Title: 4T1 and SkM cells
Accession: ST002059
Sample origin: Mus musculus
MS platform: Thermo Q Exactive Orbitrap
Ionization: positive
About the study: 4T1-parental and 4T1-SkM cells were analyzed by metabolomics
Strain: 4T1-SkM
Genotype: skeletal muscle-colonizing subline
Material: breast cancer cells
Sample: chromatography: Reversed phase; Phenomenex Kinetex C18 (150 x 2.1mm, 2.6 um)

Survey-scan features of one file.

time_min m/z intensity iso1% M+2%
0.88 156.063 2.5e5 - -
0.88 103.050 1.4e5 - -
0.88 172.952 4.6e4 - -
0.88 128.019 2.8e4 - -
0.88 140.995 2.7e4 - -
0.88 102.970 1.7e5 - -
0.88 79.021 8.2e4 - -
0.89 179.048 3.3e5 - -
0.89 231.097 3.3e5 - -
0.89 158.118 2.8e5 - -
0.89 346.038 2.7e5 - -
0.89 233.059 1.8e5 - -
0.89 338.182 1.8e5 - -
0.89 147.113 1.5e5 - -
0.89 171.113 1.4e5 - -
0.89 145.107 1.4e5 - -
0.89 120.981 1.4e5 - -
0.89 182.528 1.2e5 - -
0.89 288.118 1.2e5 - -
0.89 172.133 1.0e5 - -
0.89 352.402 6.9e4 - -
0.89 119.036 6.3e4 - -
0.89 166.108 5.8e4 - -
0.89 199.169 4.0e4 - -
0.89 135.003 4.3e5 - -
0.89 213.123 4.2e5 - -
0.89 152.071 3.6e5 - -
0.89 267.058 3.4e5 - -
0.89 115.028 3.3e5 - -
0.89 120.081 2.8e5 - -
0.89 246.145 2.7e5 - -
0.89 210.061 2.6e5 - -
0.89 121.040 2.4e5 - -
0.89 146.042 2.2e5 - -
0.89 126.537 1.9e5 - -
0.89 269.160 1.9e5 - -
0.89 174.014 1.7e5 - -
0.89 255.029 1.6e5 - -
0.89 236.998 1.5e5 - -
0.89 374.036 1.5e5 - -
